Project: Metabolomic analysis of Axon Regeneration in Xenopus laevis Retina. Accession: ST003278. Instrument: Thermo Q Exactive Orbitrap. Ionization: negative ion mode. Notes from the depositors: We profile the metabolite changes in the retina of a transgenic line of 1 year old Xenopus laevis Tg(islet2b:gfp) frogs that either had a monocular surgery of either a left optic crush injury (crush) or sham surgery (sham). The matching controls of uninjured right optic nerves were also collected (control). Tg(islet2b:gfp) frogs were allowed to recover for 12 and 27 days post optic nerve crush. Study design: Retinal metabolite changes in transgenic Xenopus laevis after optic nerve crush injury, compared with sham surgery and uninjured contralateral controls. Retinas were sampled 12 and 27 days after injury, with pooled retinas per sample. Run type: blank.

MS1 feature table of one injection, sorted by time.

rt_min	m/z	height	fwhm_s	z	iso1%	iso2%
12.14	121.943	1.7e3	16	-	-	-
12.14	110.974	1.7e3	8	-	-	-
12.14	284.081	1.5e3	8	-	-	-
12.14	90.008	1.3e3	13	-	-	-
12.14	183.004	1.2e3	31	-	-	-
12.14	236.096	1.2e3	41	-	-	-
12.14	249.099	1.1e3	24	-	-	-
12.14	121.028	1.1e3	24	-	-	-
12.14	158.909	9.2e2	9	-	-	-
12.14	213.982	8.7e2	10	-	-	-
12.14	246.124	7.9e2	20	-	-	-
12.14	141.894	7.2e2	18	-	-	-
12.14	182.022	7.0e2	19	-	-	-
12.14	237.861	5.0e2	7	-	-	-
12.17	789.126	8.1e2	10	-	-	-
12.17	98.948	6.6e2	20	-	-	-
12.17	169.833	6.5e2	23	-	-	-
12.17	224.077	5.4e2	13	-	-	-
12.17	180.813	5.0e2	10	-	-	-
12.20	134.865	7.4e4	22	-	-	-
12.22	117.018	1.5e3	37	-	-	-
12.22	178.942	1.3e3	20	-	-	-
12.22	789.162	1.1e3	17	-	-	-
12.22	254.997	7.1e2	14	-	-	-
12.22	276.918	5.9e2	11	-	-	-
12.22	354.861	5.7e2	14	-	-	-
12.22	297.153	4.7e2	16	-	-	-
12.25	132.869	1.0e3	20	-	-	-
12.25	243.755	1.0e3	27	-	-	-
12.25	263.115	1.0e3	43	-	-	-
12.25	208.826	9.9e2	38	-	-	-
12.25	205.841	5.7e2	9	-	-	-
12.27	136.862	5.8e4	13	-	-	-
12.27	187.860	4.5e4	19	-	-	-
12.27	119.034	3.2e4	11	1	4	-
12.27	127.000	2.8e4	19	1	3	-
12.27	184.886	1.7e4	13	-	-	-
12.27	129.975	1.5e4	17	-	-	-
12.27	189.931	9.0e3	6	-	-	-
12.27	248.960	8.4e3	14	-	-	-
12.27	194.988	8.2e3	19	-	-	-
12.27	126.880	6.1e3	24	-	-	-
12.27	119.946	3.9e3	19	-	-	-
12.27	126.935	3.6e3	19	-	-	-
12.27	141.016	3.6e3	24	-	-	-
12.27	217.962	3.5e3	25	-	-	-
12.27	208.930	3.3e3	13	-	-	-
12.27	202.987	3.2e3	54	-	-	-
12.27	330.963	3.2e3	15	-	-	-
12.27	316.948	3.0e3	13	-	-	-
12.27	188.932	2.8e3	34	-	-	-
12.27	232.975	2.7e3	20	-	-	-
12.27	170.943	2.6e3	22	-	-	-
12.27	167.931	2.6e3	6	-	-	-
12.27	187.009	2.5e3	24	-	-	-
12.27	262.903	2.2e3	17	-	-	-
12.27	238.931	2.1e3	18	-	-	-
12.27	168.875	2.1e3	37	-	-	-
12.27	156.911	2.0e3	35	-	-	-
12.27	188.880	1.9e3	16	-	-	-
12.27	207.918	1.9e3	22	-	-	-
12.27	174.969	1.7e3	11	-	-	-
12.27	242.943	1.7e3	24	-	-	-
12.27	178.903	1.7e3	14	-	-	-
12.27	240.981	1.7e3	37	-	-	-
12.27	276.992	1.6e3	19	-	-	-
12.27	174.991	1.6e3	8	-	-	-
12.27	271.935	1.6e3	32	-	-	-
12.27	256.959	1.6e3	37	-	-	-
12.27	364.890	1.6e3	24	-	-	-
12.27	208.939	1.4e3	19	-	-	-
12.27	311.169	1.4e3	22	-	-	-
12.27	264.934	1.4e3	14	-	-	-
12.27	150.941	1.3e3	16	-	-	-
12.27	195.915	1.2e3	19	-	-	-
12.27	222.955	1.1e3	24	-	-	-
12.27	350.874	1.1e3	30	-	-	-
12.27	380.885	1.1e3	20	-	-	-
12.27	210.927	1.1e3	19	-	-	-
12.27	138.906	1.1e3	27	-	-	-
12.27	87.684	1.1e3	43	-	-	-
12.27	162.834	1.1e3	16	-	-	-
12.27	192.919	1.0e3	19	-	-	-
12.27	412.967	1.0e3	21	-	-	-
12.27	332.940	1.0e3	11	-	-	-
12.27	239.067	1.0e3	17	-	-	-
12.27	152.923	1.0e3	29	-	-	-
12.27	340.919	1.0e3	49	-	-	-
12.27	789.142	9.5e2	25	-	-	-
12.27	199.886	7.9e2	29	-	-	-
12.27	264.900	7.1e2	14	-	-	-
12.27	108.934	6.7e2	26	-	-	-
12.27	160.975	6.5e2	11	-	-	-
12.27	231.931	5.6e2	13	-	-	-
12.30	80.974	4.3e4	19	-	-	-
12.30	84.950	4.2e4	13	-	-	-
12.30	204.943	4.2e4	17	1	3	-
12.30	190.928	3.8e4	14	1	3	5
12.30	170.870	2.8e4	11	-	-	-
12.30	172.867	2.0e4	17	-	-	-
12.30	180.972	1.8e4	17	-	-	-
12.30	218.959	1.6e4	17	1	8	15
12.30	180.899	1.6e4	17	-	-	-
12.30	92.006	1.5e4	8	-	-	-
12.30	174.955	1.1e4	14	-	-	-
12.30	186.883	1.1e4	17	-	-	-
12.30	194.915	1.1e4	17	-	-	-
12.30	128.958	9.8e3	17	-	-	-
12.30	107.993	8.6e3	8	-	-	-
12.30	203.947	8.3e3	17	-	-	-
12.30	146.938	6.9e3	19	-	-	-
12.30	262.976	6.7e3	19	-	-	-
12.30	93.007	6.2e3	8	-	-	-
12.30	172.993	6.0e3	11	-	-	-
12.30	258.916	5.2e3	19	-	-	-
12.30	272.932	4.9e3	24	-	-	-
12.30	182.896	4.9e3	17	-	-	-
12.30	148.006	4.4e3	22	-	-	-
12.30	128.877	3.8e3	38	-	-	-
12.30	136.909	3.1e3	24	-	-	-
12.30	185.865	3.1e3	14	-	-	-
12.30	197.889	2.8e3	22	-	-	-
12.30	248.887	2.8e3	25	-	-	-
12.30	214.879	2.5e3	21	-	-	-
12.30	325.184	2.4e3	14	-	-	-
12.30	159.878	2.3e3	22	-	-	-
12.30	96.986	2.0e3	19	-	-	-
12.30	143.990	1.6e3	13	-	-	-
12.30	230.766	1.5e3	27	-	-	-
12.30	145.941	1.5e3	11	-	-	-
12.30	116.971	1.4e3	16	-	-	-
12.30	363.893	1.4e3	16	-	-	-
12.30	161.875	1.2e3	17	-	-	-
12.30	216.964	1.1e3	24	-	-	-
12.30	250.884	9.7e2	24	-	-	-
12.30	348.918	9.6e2	24	-	-	-
12.30	164.947	7.8e2	32	-	-	-
12.30	414.872	7.8e2	19	-	-	-
12.30	122.008	7.6e2	9	-	-	-
12.30	333.939	6.5e2	11	-	-	-
12.30	158.909	5.7e2	13	-	-	-
12.30	130.929	4.4e2	14	-	-	-
12.33	82.971	1.6e4	6	-	-	-
12.33	94.989	7.5e3	9	-	-	-
12.33	96.959	3.1e3	16	-	-	-
12.33	104.953	2.7e3	11	-	-	-
12.33	170.832	2.7e3	24	-	-	-
12.33	88.003	1.9e3	11	-	-	-
12.33	181.899	1.6e3	25	-	-	-
12.33	87.685	1.1e3	20	-	-	-
12.33	90.979	1.0e3	19	-	-	-
12.33	217.865	9.1e2	14	-	-	-
12.33	91.998	8.3e2	11	-	-	-
12.33	130.956	8.0e2	20	-	-	-
12.33	173.006	5.3e2	11	-	-	-
12.38	184.886	1.8e4	6	-	-	-
12.38	189.931	8.2e3	6	-	-	-
12.38	196.912	4.2e3	17	-	-	-
12.38	174.864	3.5e3	28	-	-	-
12.38	197.962	2.9e3	19	-	-	-
12.38	202.948	2.9e3	22	-	-	-
12.38	148.951	1.5e3	8	-	-	-
12.38	221.934	1.5e3	19	-	-	-
12.38	144.893	1.4e3	20	-	-	-
12.38	226.801	1.4e3	24	-	-	-
12.38	394.900	1.3e3	20	-	-	-
12.38	216.876	1.3e3	9	-	-	-
12.38	339.200	1.3e3	14	-	-	-
12.38	210.823	1.1e3	60	-	-	-
12.38	263.957	1.0e3	22	-	-	-
12.38	159.886	9.9e2	25	-	-	-
12.38	349.877	8.9e2	24	-	-	-
12.38	191.946	7.2e2	29	-	-	-
12.38	118.968	6.6e2	13	-	-	-
12.46	155.873	3.0e4	8	-	-	-
12.46	170.870	1.3e4	6	-	-	-
12.46	189.857	7.9e3	6	-	-	-
12.46	107.993	7.3e3	6	-	-	-
12.46	87.686	9.4e2	11	-	-	-
12.54	187.860	1.3e4	5	-	-	-
12.56	160.841	7.1e4	13	-	-	-
12.56	391.189	5.3e2	14	-	-	-
12.59	789.152	8.6e2	19	-	-	-
12.59	87.680	7.7e2	13	-	-	-
12.61	155.873	7.2e4	17	-	-	-
12.61	187.860	4.2e4	16	-	-	-
12.61	189.857	2.5e4	6	-	-	-
12.61	119.034	1.8e4	5	-	-	-
12.61	178.880	1.7e4	17	-	-	-
12.61	159.868	8.8e3	14	-	-	-
12.61	203.947	7.0e3	16	-	-	-
12.61	158.978	5.0e3	17	-	-	-
12.61	126.880	4.5e3	5	-	-	-
12.61	146.938	3.8e3	5	-	-	-
12.61	197.889	2.3e3	8	-	-	-
12.61	259.050	1.9e3	13	-	-	-
12.61	156.911	1.8e3	8	-	-	-
12.61	139.006	1.7e3	14	-	-	-
12.61	126.904	1.5e3	9	-	-	-
12.61	150.940	1.3e3	9	-	-	-
